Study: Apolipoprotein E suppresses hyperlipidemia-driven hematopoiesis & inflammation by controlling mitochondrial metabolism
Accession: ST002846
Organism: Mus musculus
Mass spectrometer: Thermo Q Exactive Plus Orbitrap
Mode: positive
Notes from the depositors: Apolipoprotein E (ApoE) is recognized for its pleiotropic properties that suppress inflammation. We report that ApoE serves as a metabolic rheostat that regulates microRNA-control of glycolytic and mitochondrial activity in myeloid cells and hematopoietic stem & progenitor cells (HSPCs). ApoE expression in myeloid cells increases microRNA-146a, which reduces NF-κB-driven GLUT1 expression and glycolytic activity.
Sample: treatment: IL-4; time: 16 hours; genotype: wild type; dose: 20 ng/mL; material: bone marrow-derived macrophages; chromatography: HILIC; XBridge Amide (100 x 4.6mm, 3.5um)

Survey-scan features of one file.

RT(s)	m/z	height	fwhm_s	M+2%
523	732.7648	2.4e5	8	-
523	474.9058	2.3e5	16	-
523	140.9424	2.2e5	16	-
523	320.8762	2.0e5	10	-
523	793.7878	2.0e5	7	-
523	305.9904	1.8e5	8	-
523	573.7919	1.6e5	10	-
523	79.9836	1.2e5	10	-
523	382.7816	1.2e5	8	-
523	606.7761	1.1e5	8	-
525	136.9358	1.7e6	16	-
525	140.9362	1.7e6	15	-
525	756.8095	1.7e6	11	63
525	196.9612	1.6e6	16	-
525	201.9257	9.9e5	15	-
525	303.9056	9.2e5	13	-
525	434.8663	8.2e5	11	-
525	724.7998	8.0e5	11	-
525	202.9325	8.0e5	15	-
525	726.7982	7.0e5	8	-
525	401.8820	6.8e5	11	-
525	208.0135	6.6e5	16	-
525	122.9244	6.6e5	16	-
525	136.8797	6.5e5	8	-
525	165.9302	6.3e5	15	-
525	854.7855	6.2e5	11	-
525	791.7905	5.7e5	11	-
525	479.8902	5.4e5	20	-
525	856.7848	5.3e5	10	-
525	165.9666	5.2e5	18	-
525	136.9217	5.2e5	13	-
525	499.8600	4.7e5	11	-
525	201.9214	4.7e5	18	-
525	571.7931	4.5e5	13	-
525	695.8130	4.4e5	10	-
525	164.9771	4.3e5	16	-
525	136.9487	4.3e5	16	-
525	597.8371	4.3e5	11	-
525	440.8335	4.2e5	18	-
525	667.7730	3.9e5	13	-
525	163.9847	3.9e5	15	-
525	662.8292	3.7e5	10	-
525	136.9580	3.7e5	18	-
525	630.8215	3.6e5	8	-
525	136.9284	3.6e5	11	-
525	138.9325	3.4e5	13	-
525	636.7867	3.2e5	15	-
525	80.9867	3.0e5	21	-
525	136.9538	2.9e5	8	-
525	377.8376	2.9e5	15	-
525	760.8033	2.5e5	8	-
525	490.8825	2.4e5	16	-
525	740.8354	2.3e5	13	-
525	410.8216	2.2e5	11	-
525	457.8990	2.2e5	15	-
525	236.9027	2.1e5	10	-
525	601.8059	2.0e5	16	-
525	201.9488	1.9e5	10	-
525	126.0367	1.7e5	20	-
525	415.8996	1.7e5	15	-
525	699.7821	1.5e5	11	-
525	508.7986	1.4e5	11	-
525	210.0116	1.3e5	13	-
525	83.2222	1.3e5	10	-
525	588.8590	1.2e5	13	-
527	277.8633	1.5e6	18	-
527	375.8399	1.2e6	16	-
527	723.8272	8.9e5	11	-
527	821.8036	6.5e5	11	75
527	368.8982	4.3e5	15	-
527	121.0163	3.7e5	20	-
527	564.8526	3.4e5	13	-
527	234.9328	3.3e5	16	-
527	245.1145	2.8e5	20	-
527	279.8611	2.8e5	18	-
527	126.0056	2.4e5	13	-
527	126.0109	1.9e5	13	-
527	79.9815	1.7e5	18	-
527	475.8150	1.5e5	11	-
527	234.8765	1.5e5	13	-
527	136.9833	1.5e5	11	-
528	401.9149	1.4e6	10	-
528	625.8502	1.3e6	15	48
528	201.9434	9.3e5	16	-
528	466.9086	7.7e5	8	-
528	205.9277	7.4e5	13	-
528	136.9472	6.3e5	18	-
528	725.8263	5.9e5	10	-
528	499.8918	4.6e5	8	-
528	403.9129	4.5e5	10	-
528	201.9415	4.5e5	16	-
528	564.8849	4.3e5	8	-
528	289.9593	3.7e5	15	-
528	788.8185	3.6e5	11	-
528	125.9685	3.5e5	18	-
528	223.9722	3.4e5	11	-
528	886.7953	2.7e5	11	-
528	629.8773	2.6e5	7	-
528	201.9184	2.5e5	16	-
528	662.8610	2.5e5	8	-
528	193.9804	2.5e5	16	-
528	202.0415	2.4e5	15	-
528	387.9357	2.3e5	11	-
528	493.9128	1.6e5	10	-
530	368.9314	1.6e6	8	-
530	191.9822	1.5e6	15	-
530	126.0169	1.3e6	10	-
530	126.0257	1.1e6	11	-
530	690.8433	9.0e5	11	-
530	126.0177	9.0e5	10	-
530	614.9319	7.1e5	11	-
530	652.8881	7.1e5	10	-
530	79.9922	5.1e5	8	-
530	531.9020	4.9e5	8	-
530	692.8419	4.3e5	8	-
530	370.9288	4.3e5	8	-
530	201.9462	4.1e5	13	-
530	654.8846	3.6e5	8	-
530	79.9932	2.7e5	13	-
530	468.9067	2.4e5	7	-
530	359.9223	2.3e5	20	-
530	777.9008	2.0e5	8	-
530	603.8036	1.9e5	15	-
530	261.9455	1.8e5	7	-
530	790.8183	1.5e5	10	-
531	539.0211	1.5e6	7	-
531	576.9760	8.3e5	7	-
531	416.0028	8.1e5	8	-
531	127.0189	7.1e5	18	-
531	288.9922	5.4e5	7	-
531	393.0772	4.5e5	8	-
531	163.9706	4.3e5	16	-
531	616.9292	3.3e5	10	-
531	815.8559	2.3e5	7	-
533	446.9065	1.6e6	5	-
533	287.9645	1.3e6	5	-
533	285.9342	1.1e6	7	-
533	511.9000	1.0e6	5	-
533	350.9267	9.6e5	8	-
533	108.0113	7.5e5	15	-
533	383.9107	5.8e5	10	-
533	70.0651	5.4e5	13	-
533	126.0744	5.1e5	10	-
533	125.9697	3.9e5	11	-
533	126.0385	3.8e5	8	-
533	501.0654	3.6e5	7	-
533	246.0219	2.5e5	16	-
533	185.0589	2.4e5	18	-
533	402.0971	2.1e5	7	-
533	279.1103	1.5e5	18	-
535	161.9927	8.6e5	8	-
535	98.9186	6.2e5	7	-
535	180.9873	5.1e5	7	-
535	130.0499	1.8e5	10	-
536	122.0811	1.6e6	13	-
536	215.0402	1.5e6	7	-
536	149.9995	1.4e6	7	-
536	342.9303	1.2e6	5	-
536	424.9335	9.8e5	7	-
536	222.0048	7.3e5	8	-
536	242.0372	7.1e5	7	-
536	247.0039	6.9e5	7	-
536	262.9817	5.8e5	8	-
536	104.1070	2.2e5	10	-
538	826.0087	1.7e6	5	-
538	694.9852	1.6e6	7	-
538	344.9842	9.8e5	7	-
538	162.0500	8.3e5	16	-
538	324.0400	7.5e5	7	-
538	858.9902	6.1e5	7	-
538	104.9517	5.3e5	7	-
538	426.9868	4.8e5	11	-
540	164.9479	1.7e6	20	-
540	104.9883	1.7e6	8	-
540	186.9835	1.3e6	13	-
540	104.9874	1.0e6	8	-
540	217.0056	8.5e5	15	-
540	176.0658	8.3e5	16	-
540	134.0188	8.1e5	20	-
540	64.0135	7.4e5	13	-
540	123.9714	5.1e5	13	-
540	203.9775	4.7e5	16	-
540	187.0115	4.6e5	18	-
540	269.0264	4.5e5	10	-
540	205.0684	4.5e5	10	-
540	104.9798	4.3e5	16	-
540	329.0069	3.9e5	10	-
540	90.9766	3.6e5	49	-
540	727.9995	2.5e5	11	-
540	166.0168	2.3e5	10	-
540	188.1925	2.1e5	13	-
541	104.9853	4.4e5	41	-
541	810.0020	3.5e5	16	-
541	220.9096	3.3e5	8	-
541	216.0220	2.3e5	13	-
541	205.9744	2.1e5	10	-
543	736.9711	1.6e6	16	51
543	225.0344	1.1e6	15	-
543	299.0089	1.0e6	20	-
543	186.9795	8.1e5	41	-
